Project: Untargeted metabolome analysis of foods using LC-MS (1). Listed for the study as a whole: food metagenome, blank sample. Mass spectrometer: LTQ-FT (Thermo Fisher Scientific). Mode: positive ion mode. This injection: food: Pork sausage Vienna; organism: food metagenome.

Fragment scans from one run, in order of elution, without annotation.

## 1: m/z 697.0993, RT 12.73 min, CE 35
{"mass": [348.413,349.029,484.779,560.901], "i": [14,100,11,22]}

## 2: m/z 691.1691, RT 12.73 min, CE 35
{"mass": [347.210,348.300,349.081,365.162,366.247,415.194,509.264,510.343,511.201,527.331,528.291,529.348,630.361,631.341,672.107,673.176], "i": [11,10,100,6,7,5,8,38,8,9,38,8,23,12,4,4]}

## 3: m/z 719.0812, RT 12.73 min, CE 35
{"mass": [235.036,371.098], "i": [3,100]}

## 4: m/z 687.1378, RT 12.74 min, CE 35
{"mass": [232.967,338.235,349.056], "i": [3,8,100]}

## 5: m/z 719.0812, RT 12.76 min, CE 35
{"mass": [371.050], "i": [100]}

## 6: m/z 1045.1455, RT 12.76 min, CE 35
{"mass": [315.281,349.205,479.352,484.762,560.666,697.023,852.026,870.298], "i": [14,10,8,9,6,100,3,10]}

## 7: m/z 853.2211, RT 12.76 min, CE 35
{"mass": [349.032,394.304,441.686,504.125,505.031,509.197,510.471,527.444,528.355,563.611,671.419,672.470,673.420,689.280,690.373,691.353,732.779,755.168,792.382,793.250,817.104,835.310], "i": [100,5,5,12,10,6,12,11,19,4,5,24,8,19,13,34,11,4,16,7,5,30]}

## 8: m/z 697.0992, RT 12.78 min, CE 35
{"mass": [348.999,350.065,484.807,560.896], "i": [100,6,16,22]}

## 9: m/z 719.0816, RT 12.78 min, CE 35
{"mass": [371.088], "i": [100]}

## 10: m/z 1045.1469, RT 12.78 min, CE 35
{"mass": [348.904,484.844,697.036], "i": [13,7,100]}

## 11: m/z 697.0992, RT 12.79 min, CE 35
{"mass": [349.013,350.001,351.099,485.054,486.160,487.013,560.800,561.917,562.919], "i": [99,79,100,7,9,8,6,12,40]}

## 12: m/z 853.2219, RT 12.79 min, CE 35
{"mass": [347.346,348.308,365.321,509.465,510.785,527.252,528.438,529.494,597.635,605.336,672.378,673.453,689.451,690.334,691.523,732.510,755.104,791.045,792.271,793.252,834.680,835.525], "i": [6,23,5,15,23,24,57,12,19,9,100,27,38,11,76,10,8,45,36,16,45,20]}

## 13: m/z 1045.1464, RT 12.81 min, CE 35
{"mass": [484.918,696.965,734.256,761.644,987.628,991.228], "i": [8,100,19,24,9,10]}

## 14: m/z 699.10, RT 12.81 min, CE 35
{"mass": [233.033,348.979,349.985,351.040,484.796,485.844,486.851,560.865,562.104,562.999], "i": [5,100,60,76,7,9,11,6,21,27]}

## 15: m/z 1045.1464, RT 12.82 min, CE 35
{"mass": [697.185,698.189], "i": [18,100]}

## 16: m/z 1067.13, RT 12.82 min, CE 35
{"mass": [370.990,623.086,719.017,724.271,753.178,1033.997], "i": [21,4,100,7,13,3]}

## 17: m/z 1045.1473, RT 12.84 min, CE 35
{"mass": [483.880,560.980,697.055,698.029,755.284], "i": [8,16,82,100,14]}

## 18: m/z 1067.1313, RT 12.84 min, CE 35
{"mass": [371.133,719.022,979.475], "i": [11,100,5]}

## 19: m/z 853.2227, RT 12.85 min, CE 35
{"mass": [257.166,349.125,392.715,510.289,527.023,529.358,562.192,671.448,672.335,689.386,690.464,691.614,692.615,696.840,698.351,785.285,792.521,793.255,805.328], "i": [9,18,5,9,20,13,23,18,12,26,21,49,7,72,11,5,100,58,8]}

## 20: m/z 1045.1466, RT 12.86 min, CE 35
{"mass": [560.578,697.044,698.106], "i": [4,100,19]}

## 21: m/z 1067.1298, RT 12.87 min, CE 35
{"mass": [370.695,371.297,493.388,719.155,726.998,776.518], "i": [11,17,5,100,5,8]}

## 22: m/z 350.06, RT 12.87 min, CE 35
{"mass": [109.998,118.942,119.990,136.942,138.039,233.010,233.984], "i": [3,10,4,100,95,9,33]}

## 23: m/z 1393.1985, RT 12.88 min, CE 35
{"mass": [779.201,1044.940], "i": [22,100]}

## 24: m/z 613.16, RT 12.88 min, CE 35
{"mass": [355.203,409.234,466.228,484.199,595.310], "i": [69,3,7,100,21]}

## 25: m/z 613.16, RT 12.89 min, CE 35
{"mass": [355.086,409.170,466.206,484.155,538.276,595.245], "i": [72,3,6,100,3,21]}

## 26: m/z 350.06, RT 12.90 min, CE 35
{"mass": [110.034,119.055,119.943,136.917,138.022,232.957,234.067], "i": [4,9,6,100,74,10,25]}

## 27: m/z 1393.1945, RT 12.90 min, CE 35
{"mass": [697.264,817.034,1044.634,1265.000,1317.702], "i": [8,63,100,23,31]}

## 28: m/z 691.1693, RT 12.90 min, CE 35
{"mass": [289.886,347.991,348.820,349.979,365.304,371.263,416.175,467.170,469.426,480.020,509.237,510.282,511.256,512.313,527.303,528.240,529.397,530.019,627.247,631.276,632.322,674.349], "i": [5,7,9,5,5,6,5,8,4,11,10,9,72,24,10,7,73,13,7,100,28,13]}

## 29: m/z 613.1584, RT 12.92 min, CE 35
{"mass": [355.123,409.242,466.232,484.269,538.151,595.294], "i": [66,5,5,100,4,20]}

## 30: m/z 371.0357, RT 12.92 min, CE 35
{"mass": [120.876,158.991,235.027], "i": [6,33,100]}

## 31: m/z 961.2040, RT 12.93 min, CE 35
{"mass": [355.203,484.195,595.234,613.175,832.106], "i": [12,26,6,100,4]}

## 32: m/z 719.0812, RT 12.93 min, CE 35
{"mass": [371.066,372.133], "i": [100,10]}

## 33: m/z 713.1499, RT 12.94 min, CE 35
{"mass": [348.953,364.115,365.184,371.082,500.132], "i": [7,29,5,100,3]}

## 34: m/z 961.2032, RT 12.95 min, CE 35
{"mass": [355.172,484.191,595.249,613.259], "i": [10,23,6,100]}

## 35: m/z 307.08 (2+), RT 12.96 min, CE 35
{"mass": [129.914,242.614,269.578,270.195,275.551,276.217,298.211,298.842,355.168,356.220,381.093,409.278,466.246,484.152,485.222,538.286,539.342], "i": [30,24,30,3,38,8,13,74,100,8,8,15,5,72,11,15,5]}

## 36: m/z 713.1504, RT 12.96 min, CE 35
{"mass": [364.121,365.165,371.052], "i": [9,4,100]}

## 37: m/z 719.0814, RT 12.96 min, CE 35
{"mass": [371.087,372.108], "i": [100,9]}

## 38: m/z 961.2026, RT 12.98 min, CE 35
{"mass": [355.075,484.102,595.195,613.241], "i": [10,23,6,100]}

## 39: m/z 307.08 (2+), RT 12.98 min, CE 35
{"mass": [130.017,242.535,243.247,269.620,275.540,276.212,298.652,355.170,356.218,381.057,409.090,484.158,485.253,520.136,538.148,539.399], "i": [38,20,6,25,45,8,90,100,10,9,13,70,12,3,27,3]}

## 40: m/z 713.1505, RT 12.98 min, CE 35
{"mass": [235.044,349.080,364.090,365.121,371.141], "i": [4,4,11,5,100]}

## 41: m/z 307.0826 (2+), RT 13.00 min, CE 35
{"mass": [129.945,242.657,269.695,275.605,276.235,298.609,299.250,355.144,356.205,381.233,409.134,466.220,484.192,485.233,538.269], "i": [37,30,30,40,10,84,14,100,10,6,15,6,74,9,14]}

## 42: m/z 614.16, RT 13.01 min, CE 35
{"mass": [355.125,356.140,466.238,484.139,485.189,595.232,596.284], "i": [60,13,4,100,30,15,8]}

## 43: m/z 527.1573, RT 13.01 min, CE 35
{"mass": [304.999,347.089,365.149,366.182,467.282,509.203], "i": [3,45,100,3,32,20]}

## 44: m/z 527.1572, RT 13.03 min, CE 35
{"mass": [347.200,365.190,467.299,509.234], "i": [63,100,38,24]}

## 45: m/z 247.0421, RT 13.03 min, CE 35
{"mass": [186.027,228.989], "i": [9,100]}

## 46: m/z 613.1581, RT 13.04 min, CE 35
{"mass": [355.149,356.235,409.191,466.263,484.178,485.246,595.222,596.259], "i": [56,12,3,3,100,27,21,8]}

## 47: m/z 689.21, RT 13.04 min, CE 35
{"mass": [347.113,365.234,467.264,509.252,527.219,528.334,569.274,629.281,630.303,671.338], "i": [24,21,9,68,100,5,4,62,5,16]}

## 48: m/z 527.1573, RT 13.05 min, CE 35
{"mass": [305.112,347.223,365.193,366.313,467.304,509.229], "i": [4,62,100,4,34,22]}

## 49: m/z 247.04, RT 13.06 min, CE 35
{"mass": [186.046,228.970], "i": [13,100]}

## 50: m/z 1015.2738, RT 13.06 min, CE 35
{"mass": [349.113,536.901,538.081,558.251,592.184,649.081,666.165,667.197,668.393,689.303,690.384,741.688,788.994,803.145,852.418,861.410,868.359,885.875,903.226,917.023,978.764,997.027], "i": [18,4,9,3,17,16,8,100,6,4,3,5,9,3,4,11,3,22,4,5,4,14]}

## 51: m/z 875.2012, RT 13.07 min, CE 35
{"mass": [371.069,527.275,776.991], "i": [100,88,3]}

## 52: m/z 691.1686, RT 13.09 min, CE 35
{"mass": [343.388,347.210,348.871,365.214,366.270,468.311,509.222,510.273,511.266,527.309,528.247,529.172,570.372,571.365,593.063,601.136,629.337,630.356,631.328,655.040,672.341,673.178], "i": [5,17,60,19,16,10,23,83,19,32,100,22,8,4,4,4,14,81,29,4,15,9]}

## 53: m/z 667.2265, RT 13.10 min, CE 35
{"mass": [256.210,325.119,328.121,360.000,362.227,371.123,388.015,400.916,435.118,443.251,463.180,486.673,519.853,527.107,538.180,558.869,569.157,573.889,587.880,592.096,649.013,650.240], "i": [9,24,9,9,12,39,10,12,28,14,11,55,9,11,95,9,17,8,8,26,98,100]}

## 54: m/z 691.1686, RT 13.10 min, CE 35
{"mass": [347.072,348.425,349.172,349.953,365.356,367.227,509.375,510.306,511.315,512.400,527.267,528.617,529.368,530.398,594.055,601.952,614.931,630.321,631.364,632.377,673.475,674.282], "i": [17,25,39,25,24,12,22,22,100,13,44,67,98,11,36,9,10,13,88,30,48,19]}

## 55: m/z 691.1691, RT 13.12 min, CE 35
{"mass": [347.109,348.355,349.157,365.336,366.209,467.043,468.161,509.258,510.262,511.334,527.257,528.288,529.295,570.401,593.048,629.331,630.380,631.404,654.812,672.273,673.354], "i": [23,15,40,27,19,4,7,36,87,27,34,100,27,6,9,13,68,24,4,19,6]}

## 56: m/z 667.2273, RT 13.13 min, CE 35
{"mass": [325.094,360.046,371.070,393.979,435.028,486.519,502.315,518.849,537.288,538.223,567.828,569.157,574.217,576.839,579.846,592.139,613.213,618.096,623.561,630.967,648.948,650.220], "i": [16,9,12,6,11,18,8,6,7,17,7,35,12,6,7,16,15,5,7,10,89,100]}

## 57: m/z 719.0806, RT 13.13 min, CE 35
{"mass": [234.859,371.087,674.389,701.386], "i": [3,100,3,3]}

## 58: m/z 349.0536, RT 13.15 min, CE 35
{"mass": [119.011,137.007,233.003], "i": [11,100,22]}

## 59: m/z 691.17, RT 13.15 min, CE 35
{"mass": [347.059,348.173,349.030,365.237,366.226,467.253,468.553,509.196,510.250,511.252,527.269,528.313,529.324,570.363,593.179,629.277,630.340,631.261,654.627,672.256,673.380], "i": [11,17,42,12,16,5,10,38,64,30,30,100,27,4,11,12,68,34,4,15,15]}

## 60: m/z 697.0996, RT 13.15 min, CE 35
{"mass": [348.949,484.373,485.019,527.325,560.830], "i": [100,4,9,11,18]}

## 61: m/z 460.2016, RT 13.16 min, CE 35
{"mass": [276.820,279.883,289.301,297.964,324.952,327.231,331.278,343.022,344.277,424.041,427.272,428.289,441.243,442.322,443.153], "i": [3,25,7,42,29,3,3,9,5,4,5,3,12,100,15]}

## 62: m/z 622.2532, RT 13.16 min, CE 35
{"mass": [288.695,324.994,487.179,604.148], "i": [4,100,12,5]}

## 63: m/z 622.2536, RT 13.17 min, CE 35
{"mass": [271.074,288.943,325.014,460.038,486.223,486.998,604.234], "i": [8,11,100,4,3,12,9]}
